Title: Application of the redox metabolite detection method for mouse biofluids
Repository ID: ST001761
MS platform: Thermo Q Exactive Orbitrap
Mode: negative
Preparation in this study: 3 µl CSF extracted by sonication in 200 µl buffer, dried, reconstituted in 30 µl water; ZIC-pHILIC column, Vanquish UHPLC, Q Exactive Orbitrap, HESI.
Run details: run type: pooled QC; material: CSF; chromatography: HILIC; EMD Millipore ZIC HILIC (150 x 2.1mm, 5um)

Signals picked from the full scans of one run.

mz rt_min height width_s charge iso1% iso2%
126.968 3.35 2.7e6 9 - - -
170.010 3.35 1.1e6 18 - - -
185.960 3.37 3.2e5 21 - - -
448.919 3.37 3.0e5 16 1 22 22
426.937 3.40 4.1e7 18 1 17 12
292.965 3.40 1.9e6 18 1 11 12
338.958 3.40 9.8e5 19 1 14 14
183.066 3.40 5.1e5 15 1 12 -
91.022 3.42 1.2e6 57 - - -
136.004 3.42 5.5e5 21 1 6 -
123.009 3.42 5.4e5 19 - - -
382.948 3.42 4.7e5 18 - - -
230.947 3.42 4.1e5 21 - - -
291.957 3.42 3.5e5 18 - - -
128.964 3.42 3.5e5 19 - - -
114.968 3.42 2.9e5 18 - - -
122.991 3.45 4.2e6 12 - - -
94.981 3.45 3.7e6 15 - - -
289.954 3.45 6.9e5 22 - - -
184.961 3.47 2.2e7 22 1 7 10
154.963 3.47 8.5e6 22 1 7 10
228.951 3.47 4.8e6 11 - - -
126.968 3.47 3.4e6 15 1 6 -
120.999 3.47 1.5e6 37 - - -
142.963 3.47 5.6e5 22 - - -
117.019 3.47 3.0e5 51 - - -
822.914 3.50 4.6e5 13 - - -
110.991 3.52 5.5e6 15 - - -
229.954 3.52 2.8e5 18 - - -
135.030 3.55 3.3e5 18 - - -
143.108 3.57 7.9e5 39 - - -
257.869 3.60 3.8e5 6 - - -
89.024 3.62 5.1e5 93 - - -
188.984 3.62 3.7e5 4 - - -
257.951 3.62 3.5e5 4 - - -
416.947 3.65 1.0e6 25 - - -
258.092 3.65 7.1e5 4 - - -
198.986 3.65 3.2e5 6 - - -
395.175 3.65 2.7e5 3 - - -
110.991 3.67 1.3e7 9 - - -
